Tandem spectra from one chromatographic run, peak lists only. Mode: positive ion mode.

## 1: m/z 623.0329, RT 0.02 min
# ProductMz,Int.
289.944,6
331.954,11
333.949,5
351.958,10
353.954,6
393.968,21
413.975,16
415.977,13
455.986,19
457.982,7
475.992,23
477.989,40
478.983,5
540.008,100
541.010,11
558.020,33
559.015,6
623.034,91

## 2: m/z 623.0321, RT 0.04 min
# ProductMz,Int.
287.950,7
291.941,6
331.954,12
351.960,7
373.967,5
393.972,23
395.968,6
413.978,13
415.972,14
455.986,19
457.981,8
475.994,20
477.990,37
540.005,92
541.007,12
558.017,40
559.019,6
623.034,100

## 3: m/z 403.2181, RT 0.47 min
# ProductMz,Int.
129.106,7
140.078,8
157.101,17
159.123,7
167.083,8
169.104,5
185.089,15
187.110,15
199.074,6
199.109,5
213.091,5
217.054,5
217.119,100
231.096,11
247.114,5
286.137,12
304.118,7
304.149,6

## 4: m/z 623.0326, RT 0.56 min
# ProductMz,Int.
269.936,5
289.943,9
329.958,5
331.957,11
351.958,9
353.958,10
393.968,22
395.963,5
413.976,12
415.971,14
455.988,18
457.977,6
475.996,22
477.990,36
540.006,100
541.009,9
558.015,28
623.030,84

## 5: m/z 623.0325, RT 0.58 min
# ProductMz,Int.
287.951,7
289.943,7
290.928,7
331.954,14
351.957,12
353.959,7
373.961,7
393.970,21
413.978,17
415.966,14
455.987,20
457.983,7
475.992,22
477.990,39
540.006,100
541.004,16
558.015,30
623.033,83

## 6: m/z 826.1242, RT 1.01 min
# ProductMz,Int.
146.060,6
188.009,3
188.073,49
189.077,14
190.081,2
200.126,2
205.096,7
206.099,3
227.069,2
405.091,2
526.117,2
540.010,3
621.879,6
622.031,100
622.618,2
623.029,20
624.007,3

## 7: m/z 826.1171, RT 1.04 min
# ProductMz,Int.
115.098,3
146.049,2
159.090,7
170.049,2
188.020,2
188.072,53
189.076,7
205.096,14
208.063,2
227.081,3
415.048,2
540.008,4
621.894,3
622.033,100
622.892,2
623.038,11
643.964,3
662.324,2

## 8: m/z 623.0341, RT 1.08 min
# ProductMz,Int.
269.940,6
289.945,9
311.949,7
331.957,13
333.949,6
351.958,10
352.951,5
393.971,22
413.977,19
415.972,15
455.986,20
475.996,27
477.991,39
478.993,8
540.005,100
541.010,15
558.019,38
623.032,87

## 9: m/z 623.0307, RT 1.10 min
# ProductMz,Int.
125.994,5
287.951,5
289.943,9
290.926,6
331.954,11
351.961,10
393.973,22
413.977,14
415.971,16
455.987,21
457.985,8
475.997,26
477.990,38
478.984,5
540.006,100
541.006,12
558.016,29
623.034,87

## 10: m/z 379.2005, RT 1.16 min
# ProductMz,Int.
101.064,7
116.074,18
117.083,7
119.046,7
120.083,5
136.079,100
137.080,14
144.068,6
156.064,6
168.100,6
192.105,7
221.027,8
235.140,9
237.127,20
254.058,5
279.133,7
279.154,5
280.113,7

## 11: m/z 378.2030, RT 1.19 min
# ProductMz,Int.
110.071,5
115.058,5
116.074,21
129.111,6
136.076,100
137.077,9
158.088,6
174.095,5
192.090,8
193.104,6
214.075,6
235.143,15
237.124,10
238.130,7
261.128,6
262.115,6
287.121,5
331.216,6

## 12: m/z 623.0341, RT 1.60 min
# ProductMz,Int.
287.948,6
289.944,7
290.927,6
329.962,6
331.955,13
351.960,11
393.972,25
413.976,14
415.970,18
455.988,18
457.986,8
475.994,25
477.988,37
478.984,6
540.004,100
541.012,13
558.016,35
623.030,90

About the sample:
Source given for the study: animalia
Instrument: maXis
Preparation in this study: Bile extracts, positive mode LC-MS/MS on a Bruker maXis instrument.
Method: positive mode LC-MS/MS, maXis
Material: bile
Data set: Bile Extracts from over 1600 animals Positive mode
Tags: Bile Acids, Animals, Bile Salts
